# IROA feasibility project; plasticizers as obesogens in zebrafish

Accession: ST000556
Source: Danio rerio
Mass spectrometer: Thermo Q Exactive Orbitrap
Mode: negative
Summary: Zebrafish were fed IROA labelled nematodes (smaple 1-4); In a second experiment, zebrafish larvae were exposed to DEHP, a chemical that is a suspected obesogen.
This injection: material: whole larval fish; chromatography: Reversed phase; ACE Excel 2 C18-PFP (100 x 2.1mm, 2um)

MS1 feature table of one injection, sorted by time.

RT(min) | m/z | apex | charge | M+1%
0.29 | 88.901 | 8.7e4 | - | -
0.29 | 219.893 | 2.2e4 | - | -
0.30 | 184.970 | 2.6e4 | - | -
0.30 | 202.970 | 3.0e4 | - | -
0.30 | 89.076 | 9.2e4 | - | -
0.30 | 328.907 | 2.0e4 | - | -
0.31 | 238.878 | 2.0e4 | - | -
0.32 | 259.876 | 3.4e4 | - | -
0.33 | 118.987 | 3.2e4 | - | -
0.33 | 100.988 | 5.3e4 | - | -
0.34 | 96.960 | 5.2e4 | - | -
0.34 | 133.014 | 3.4e4 | - | -
0.35 | 88.965 | 1.3e5 | - | -
0.35 | 141.030 | 2.0e4 | - | -
0.36 | 89.077 | 5.1e4 | - | -
0.36 | 215.010 | 3.8e4 | - | -
0.37 | 89.075 | 1.1e5 | - | -
0.37 | 88.899 | 7.2e4 | - | -
0.38 | 88.901 | 6.2e4 | - | -
0.38 | 144.975 | 2.5e4 | - | -
0.38 | 246.944 | 2.4e4 | - | -
0.38 | 196.921 | 5.4e4 | - | -
0.40 | 112.999 | 7.5e4 | - | -
0.40 | 178.984 | 8.0e4 | - | -
0.41 | 89.076 | 9.9e4 | - | -
0.41 | 88.901 | 7.0e4 | - | -
0.41 | 424.921 | 3.9e4 | - | -
0.41 | 128.980 | 6.7e4 | - | -
0.43 | 328.907 | 2.3e4 | - | -
0.43 | 186.965 | 7.6e4 | - | -
0.43 | 172.970 | 3.5e4 | - | -
0.45 | 89.074 | 1.1e5 | - | -
0.45 | 224.963 | 3.0e4 | - | -
0.45 | 312.942 | 1.4e5 | - | -
0.45 | 89.010 | 1.3e5 | - | -
0.45 | 134.994 | 8.7e4 | - | -
0.45 | 100.988 | 4.9e4 | - | -
0.45 | 138.965 | 3.0e4 | - | -
0.46 | 88.899 | 1.3e5 | - | -
0.46 | 88.902 | 6.1e4 | - | -
0.46 | 418.904 | 9.5e4 | - | -
0.46 | 208.947 | 2.5e4 | - | -
0.46 | 308.914 | 2.0e4 | - | -
0.46 | 352.931 | 1.9e4 | - | -
0.46 | 530.879 | 1.9e4 | - | -
0.47 | 176.936 | 8.4e4 | - | -
0.47 | 89.024 | 3.2e4 | - | -
0.48 | 148.954 | 3.4e4 | - | -
0.48 | 201.968 | 7.4e4 | - | -
0.49 | 84.990 | 1.1e5 | - | -
0.49 | 268.953 | 2.4e4 | - | -
0.49 | 112.989 | 2.0e4 | - | -
0.50 | 89.075 | 1.5e5 | - | -
0.51 | 111.973 | 2.3e4 | - | -
0.51 | 256.902 | 2.2e4 | - | -
0.52 | 99.019 | 2.5e4 | - | -
0.53 | 88.901 | 8.6e4 | - | -
0.53 | 100.988 | 5.6e4 | - | -
0.54 | 178.957 | 2.3e4 | - | -
0.55 | 270.929 | 3.6e4 | - | -
0.55 | 204.946 | 2.7e4 | - | -
0.55 | 132.995 | 4.4e4 | - | -
0.55 | 190.941 | 3.7e4 | - | -
0.55 | 278.980 | 3.0e4 | - | -
0.55 | 166.933 | 2.1e4 | - | -
0.56 | 197.807 | 9.7e4 | - | -
0.56 | 232.974 | 8.1e4 | - | -
0.56 | 195.810 | 7.4e4 | - | -
0.56 | 314.918 | 7.1e4 | - | -
0.56 | 298.916 | 5.3e4 | - | -
0.56 | 199.805 | 4.4e4 | - | -
0.56 | 218.969 | 3.1e4 | - | -
0.56 | 238.957 | 2.5e4 | - | -
0.56 | 426.895 | 2.1e4 | - | -
0.56 | 162.839 | 1.4e5 | - | -
0.56 | 148.967 | 1.2e5 | - | -
0.56 | 204.957 | 8.7e4 | - | -
0.56 | 230.936 | 7.2e4 | - | -
0.56 | 207.836 | 6.6e4 | - | -
0.56 | 205.840 | 6.3e4 | - | -
0.56 | 164.963 | 4.8e4 | - | -
0.56 | 204.980 | 4.6e4 | - | -
0.56 | 215.868 | 2.1e4 | - | -
0.56 | 160.842 | 1.6e5 | - | -
0.56 | 168.949 | 5.1e4 | - | -
0.56 | 164.835 | 4.7e4 | - | -
0.56 | 420.879 | 4.1e4 | - | -
0.56 | 194.989 | 2.8e4 | - | -
0.56 | 125.873 | 2.6e4 | - | -
0.57 | 196.943 | 4.4e4 | - | -
0.57 | 332.899 | 3.7e4 | - | -
0.57 | 207.976 | 3.5e4 | - | -
0.57 | 222.985 | 3.4e4 | - | -
0.57 | 310.931 | 2.6e4 | - | -
0.57 | 264.962 | 1.1e5 | - | -
0.57 | 210.950 | 4.9e4 | - | -
0.57 | 312.929 | 4.5e4 | - | -
0.57 | 170.871 | 3.0e4 | - | -
0.57 | 360.912 | 2.5e4 | - | -
0.57 | 316.922 | 2.4e4 | - | -
0.57 | 280.940 | 1.2e5 | - | -
0.57 | 236.968 | 6.5e4 | - | -
0.57 | 134.988 | 5.4e4 | - | -
0.57 | 376.891 | 4.8e4 | - | -
0.57 | 228.948 | 4.3e4 | - | -
0.57 | 192.939 | 2.3e4 | - | -
0.57 | 394.922 | 2.3e4 | - | -
0.58 | 252.946 | 5.0e4 | - | -
0.58 | 308.932 | 4.6e4 | - | -
0.58 | 338.931 | 3.4e4 | - | -
0.58 | 161.979 | 3.2e4 | - | -
0.58 | 278.924 | 3.2e4 | - | -
0.58 | 332.938 | 3.1e4 | - | -
0.58 | 352.931 | 2.8e4 | - | -
0.58 | 377.890 | 2.8e4 | - | -
0.58 | 373.892 | 7.4e4 | 2 | 52
0.58 | 131.984 | 7.3e4 | - | -
0.58 | 240.896 | 6.8e4 | - | -
0.58 | 446.884 | 3.8e4 | - | -
0.58 | 155.979 | 3.3e4 | - | -
0.58 | 199.969 | 2.8e4 | - | -
0.58 | 430.841 | 2.8e4 | - | -
0.58 | 430.872 | 2.7e4 | - | -
0.58 | 506.874 | 2.7e4 | - | -
0.58 | 382.907 | 2.6e4 | - | -
0.58 | 261.951 | 2.6e4 | - | -
0.58 | 410.900 | 2.5e4 | - | -
0.58 | 478.873 | 2.3e4 | - | -
0.58 | 86.975 | 2.2e4 | - | -
0.58 | 493.849 | 2.1e4 | - | -
0.58 | 128.968 | 1.2e5 | - | -
0.58 | 390.878 | 9.6e4 | - | -
0.58 | 388.938 | 7.1e4 | 1 | 32
0.58 | 516.898 | 6.8e4 | - | -
0.58 | 398.885 | 6.8e4 | - | -
0.58 | 470.907 | 6.1e4 | 1 | 38
0.58 | 381.881 | 5.9e4 | - | -
0.58 | 387.941 | 5.4e4 | - | -
0.58 | 219.926 | 5.3e4 | - | -
0.58 | 228.923 | 5.1e4 | 2 | 42
0.58 | 484.866 | 4.8e4 | - | -
0.58 | 438.864 | 4.6e4 | - | -
0.58 | 293.902 | 4.6e4 | - | -
0.58 | 422.889 | 4.5e4 | - | -
0.58 | 291.886 | 3.9e4 | - | -
0.58 | 517.900 | 3.8e4 | - | -
0.58 | 266.960 | 3.7e4 | - | -
0.58 | 268.928 | 3.6e4 | - | -
0.58 | 322.941 | 3.5e4 | - | -
0.58 | 528.845 | 3.4e4 | - | -
0.58 | 175.197 | 3.2e4 | - | -
0.58 | 509.888 | 3.1e4 | - | -
0.58 | 276.954 | 3.1e4 | - | -
0.58 | 275.908 | 2.9e4 | - | -
0.58 | 309.921 | 2.7e4 | - | -
0.58 | 294.901 | 2.7e4 | - | -
0.58 | 236.911 | 2.6e4 | - | -
0.58 | 344.871 | 2.6e4 | - | -
0.58 | 325.898 | 2.6e4 | - | -
0.58 | 159.187 | 2.5e4 | - | -
0.58 | 211.937 | 2.4e4 | - | -
0.58 | 407.880 | 2.4e4 | - | -
0.58 | 662.830 | 2.2e4 | - | -
0.58 | 466.875 | 2.2e4 | - | -
0.58 | 321.406 | 2.1e4 | - | -
0.58 | 236.930 | 2.0e4 | - | -
0.58 | 324.757 | 2.0e4 | - | -
0.59 | 244.964 | 1.5e5 | 1 | 26
0.59 | 278.907 | 1.5e5 | 1 | 19
0.59 | 548.853 | 1.4e5 | 1 | 23
0.59 | 150.963 | 1.3e5 | - | -
0.59 | 374.901 | 1.3e5 | 1 | 18
0.59 | 386.940 | 1.2e5 | - | -
0.59 | 132.981 | 1.1e5 | - | -
0.59 | 264.926 | 9.4e4 | 2 | 26
0.59 | 284.905 | 9.4e4 | 2 | 25
0.59 | 166.925 | 9.2e4 | - | -
0.59 | 486.883 | 9.1e4 | 1 | 27
0.59 | 88.901 | 6.7e4 | - | -
0.59 | 198.923 | 4.8e4 | - | -
0.59 | 283.896 | 4.6e4 | - | -
0.59 | 235.904 | 4.3e4 | - | -
0.59 | 518.896 | 4.1e4 | - | -
0.59 | 310.918 | 4.1e4 | - | -
0.59 | 365.903 | 4.0e4 | 2 | 57
0.59 | 140.868 | 4.0e4 | - | -
0.59 | 70.998 | 3.8e4 | - | -
0.59 | 118.966 | 3.7e4 | - | -
0.59 | 406.911 | 3.6e4 | - | -
0.59 | 426.880 | 3.2e4 | - | -
0.59 | 328.879 | 3.2e4 | - | -
0.59 | 474.870 | 3.1e4 | - | -
0.59 | 102.989 | 3.1e4 | - | -
0.59 | 562.813 | 3.0e4 | - | -
0.59 | 349.882 | 2.9e4 | - | -
0.59 | 620.851 | 2.8e4 | - | -
0.59 | 350.911 | 2.8e4 | - | -
0.59 | 280.921 | 2.8e4 | - | -
0.59 | 266.927 | 2.8e4 | - | -
0.59 | 389.869 | 2.6e4 | - | -
0.59 | 326.754 | 2.6e4 | - | -
0.59 | 366.904 | 2.6e4 | - | -
0.59 | 632.818 | 2.5e4 | - | -
0.59 | 321.904 | 2.5e4 | - | -
0.59 | 201.985 | 2.4e4 | - | -
0.59 | 174.718 | 2.3e4 | - | -
0.59 | 112.973 | 2.3e4 | - | -
0.59 | 202.919 | 2.2e4 | - | -
0.59 | 161.948 | 2.2e4 | - | -
0.59 | 182.946 | 2.2e4 | - | -
0.59 | 168.912 | 2.1e4 | - | -
0.59 | 385.878 | 2.1e4 | - | -
0.59 | 220.924 | 2.0e4 | - | -
0.59 | 186.973 | 1.9e4 | - | -
0.59 | 532.875 | 1.5e5 | 1 | 31
0.59 | 530.860 | 9.4e4 | 1 | 36
0.59 | 254.942 | 9.2e4 | - | -
0.59 | 227.915 | 8.3e4 | - | -
0.59 | 238.964 | 7.5e4 | - | -
0.59 | 328.895 | 6.1e4 | 2 | 46
0.59 | 292.929 | 6.0e4 | - | -
0.59 | 564.829 | 5.3e4 | - | -
0.59 | 285.913 | 5.2e4 | 2 | 39
0.59 | 292.895 | 4.6e4 | - | -
0.59 | 276.916 | 3.9e4 | - | -
0.59 | 408.865 | 3.8e4 | - | -
0.59 | 312.902 | 3.7e4 | - | -
0.59 | 384.923 | 3.4e4 | 1 | 35
0.59 | 399.889 | 3.3e4 | - | -
0.59 | 188.894 | 2.8e4 | - | -
0.59 | 217.962 | 2.8e4 | - | -
0.59 | 396.917 | 2.6e4 | - | -
0.59 | 351.899 | 2.5e4 | - | -
0.59 | 320.907 | 2.5e4 | - | -
0.59 | 358.880 | 2.5e4 | - | -
0.59 | 382.879 | 2.5e4 | - | -
0.59 | 375.390 | 2.4e4 | - | -
0.59 | 326.865 | 2.4e4 | - | -
0.59 | 460.870 | 2.4e4 | - | -
0.59 | 190.891 | 2.3e4 | - | -
0.59 | 392.869 | 2.3e4 | - | -
0.59 | 292.870 | 2.1e4 | - | -
0.59 | 104.959 | 2.1e4 | - | -
0.59 | 276.876 | 2.1e4 | - | -
0.59 | 634.834 | 2.1e4 | - | -
0.59 | 396.882 | 2.0e4 | - | -
0.59 | 393.866 | 1.9e4 | - | -
0.59 | 412.894 | 1.9e4 | - | -
0.60 | 178.957 | 1.5e5 | - | -
0.60 | 546.838 | 1.1e5 | 1 | 28
0.60 | 414.863 | 7.5e4 | 1 | 35
0.60 | 92.007 | 7.2e4 | - | -
0.60 | 308.906 | 7.1e4 | - | -
0.60 | 318.943 | 6.6e4 | - | -
0.60 | 282.935 | 5.6e4 | - | -
0.60 | 392.892 | 5.2e4 | - | -
0.60 | 350.890 | 5.0e4 | - | -
0.60 | 317.910 | 5.0e4 | - | -
0.60 | 437.865 | 4.1e4 | - | -
0.60 | 144.904 | 3.6e4 | - | -
0.60 | 636.831 | 3.5e4 | - | -
0.60 | 336.952 | 3.5e4 | - | -
0.60 | 316.931 | 3.5e4 | - | -
0.60 | 544.822 | 3.4e4 | - | -
0.60 | 552.850 | 3.3e4 | - | -
0.60 | 336.883 | 3.3e4 | - | -
0.60 | 86.993 | 3.1e4 | - | -
0.60 | 340.887 | 3.1e4 | - | -
0.60 | 522.851 | 3.0e4 | - | -
0.60 | 315.935 | 3.0e4 | - | -
0.60 | 198.904 | 2.9e4 | - | -
0.60 | 480.873 | 2.9e4 | - | -
0.60 | 264.942 | 2.8e4 | - | -
0.60 | 616.838 | 2.8e4 | - | -
0.60 | 678.813 | 2.7e4 | - | -
0.60 | 494.844 | 2.5e4 | - | -
0.60 | 376.916 | 2.5e4 | - | -
0.60 | 500.845 | 2.4e4 | - | -
0.60 | 300.881 | 2.4e4 | - | -
0.60 | 442.860 | 2.4e4 | - | -
0.60 | 314.900 | 2.4e4 | - | -
0.60 | 244.925 | 2.3e4 | - | -
0.60 | 301.889 | 2.3e4 | - | -
0.60 | 108.989 | 2.3e4 | - | -
0.60 | 250.917 | 2.2e4 | - | -
0.60 | 658.802 | 2.1e4 | - | -
0.60 | 501.837 | 2.1e4 | - | -
0.60 | 524.861 | 1.2e5 | - | -
0.60 | 508.886 | 1.1e5 | - | -
0.60 | 432.855 | 1.0e5 | - | -
0.60 | 294.884 | 6.1e4 | - | -
0.60 | 502.862 | 5.5e4 | - | -
0.60 | 242.894 | 4.8e4 | - | -
0.60 | 196.907 | 4.4e4 | - | -
0.60 | 482.855 | 4.1e4 | - | -
0.60 | 514.883 | 3.3e4 | - | -
0.60 | 110.943 | 3.1e4 | - | -
0.60 | 150.953 | 3.1e4 | - | -
0.60 | 329.894 | 3.1e4 | - | -
0.60 | 472.903 | 2.7e4 | - | -
0.60 | 490.848 | 2.6e4 | - | -
0.60 | 184.958 | 2.6e4 | - | -
0.60 | 382.382 | 2.5e4 | - | -
0.60 | 359.888 | 2.3e4 | - | -
0.60 | 614.823 | 2.3e4 | - | -
0.60 | 154.914 | 2.1e4 | - | -
0.60 | 448.856 | 2.0e4 | - | -
0.60 | 360.920 | 1.9e4 | - | -
0.60 | 202.950 | 1.1e5 | - | -
0.60 | 176.952 | 5.7e4 | - | -
0.60 | 144.945 | 4.8e4 | - | -
0.60 | 352.893 | 3.7e4 | - | -
0.60 | 384.881 | 3.6e4 | - | -
0.60 | 276.892 | 3.4e4 | - | -
0.60 | 296.882 | 2.8e4 | - | -
0.60 | 320.885 | 2.8e4 | - | -
0.60 | 510.885 | 2.4e4 | - | -
0.60 | 485.863 | 2.4e4 | - | -
0.60 | 476.848 | 2.3e4 | - | -
0.60 | 289.963 | 2.2e4 | - | -
0.61 | 334.921 | 1.3e5 | - | -
0.61 | 182.860 | 8.1e4 | - | -
0.61 | 154.933 | 7.2e4 | - | -
0.61 | 263.940 | 5.3e4 | - | -
0.61 | 136.932 | 4.5e4 | - | -
0.61 | 305.941 | 3.5e4 | - | -
0.61 | 184.858 | 2.9e4 | - | -
0.61 | 429.879 | 2.5e4 | - | -
0.61 | 134.865 | 1.5e5 | - | -
0.61 | 178.865 | 1.1e5 | - | -
0.61 | 89.075 | 1.0e5 | - | -
0.61 | 219.949 | 5.4e4 | - | -
0.61 | 208.917 | 5.0e4 | - | -
0.61 | 368.871 | 2.7e4 | - | -
0.61 | 244.892 | 2.5e4 | - | -
0.61 | 148.931 | 2.4e4 | - | -
0.61 | 372.902 | 1.2e5 | - | -
0.61 | 88.899 | 8.3e4 | - | -
0.61 | 230.955 | 6.2e4 | - | -
0.61 | 370.885 | 6.1e4 | - | -
0.61 | 340.946 | 4.5e4 | - | -
0.61 | 216.809 | 3.9e4 | - | -
0.61 | 357.926 | 3.3e4 | - | -
0.61 | 232.902 | 2.9e4 | - | -
0.61 | 173.831 | 2.4e4 | - | -
0.61 | 221.941 | 2.3e4 | - | -
0.62 | 354.908 | 8.8e4 | - | -
0.62 | 136.863 | 6.2e4 | - | -
0.62 | 268.940 | 5.3e4 | - | -
0.62 | 259.078 | 5.0e4 | - | -
0.62 | 275.056 | 4.6e4 | - | -
0.62 | 232.974 | 4.0e4 | - | -
0.62 | 217.809 | 3.0e4 | - | -
0.62 | 132.995 | 2.4e4 | - | -
0.62 | 214.810 | 2.3e4 | - | -
0.62 | 152.958 | 2.2e4 | - | -
0.62 | 492.905 | 2.0e4 | - | -
0.62 | 284.918 | 1.3e5 | - | -
0.62 | 154.974 | 1.2e5 | - | -
0.62 | 145.098 | 9.8e4 | - | -
0.62 | 222.935 | 9.0e4 | - | -
0.62 | 328.907 | 6.8e4 | - | -
0.62 | 286.934 | 6.7e4 | - | -
0.62 | 232.915 | 5.3e4 | - | -
0.62 | 330.926 | 4.3e4 | - | -
0.62 | 343.043 | 3.6e4 | - | -
0.62 | 438.871 | 3.0e4 | - | -
0.62 | 124.984 | 2.0e4 | - | -
0.62 | 292.936 | 1.2e5 | - | -
0.62 | 360.925 | 9.9e4 | - | -
0.62 | 148.967 | 5.0e4 | - | -
0.62 | 352.906 | 4.3e4 | - | -
0.62 | 428.911 | 3.8e4 | - | -
0.62 | 238.912 | 3.2e4 | - | -
0.62 | 148.943 | 3.2e4 | - | -
0.62 | 208.947 | 2.8e4 | - | -
0.63 | 430.928 | 1.1e5 | 1 | 20
0.63 | 123.902 | 9.4e4 | - | -
0.63 | 582.885 | 9.0e4 | - | -
0.63 | 146.946 | 8.7e4 | - | -
0.63 | 202.970 | 8.3e4 | - | -
0.63 | 444.890 | 7.9e4 | - | -
0.63 | 125.900 | 6.5e4 | - | -
0.63 | 512.880 | 6.2e4 | - | -
0.63 | 498.915 | 5.7e4 | - | -
0.63 | 111.973 | 5.2e4 | - | -
0.63 | 211.981 | 5.0e4 | - | -
0.63 | 566.901 | 4.9e4 | - | -
0.63 | 138.965 | 4.9e4 | - | -
0.63 | 236.916 | 4.3e4 | - | -
0.63 | 97.004 | 4.2e4 | - | -
0.63 | 634.888 | 3.3e4 | - | -
0.63 | 326.904 | 2.7e4 | - | -
0.63 | 340.936 | 8.8e4 | - | -
0.63 | 580.868 | 8.0e4 | - | -
0.63 | 650.876 | 7.8e4 | - | -
0.63 | 222.947 | 7.6e4 | - | -
0.63 | 374.910 | 7.0e4 | - | -
0.63 | 254.926 | 4.7e4 | - | -
0.63 | 394.891 | 4.1e4 | - | -
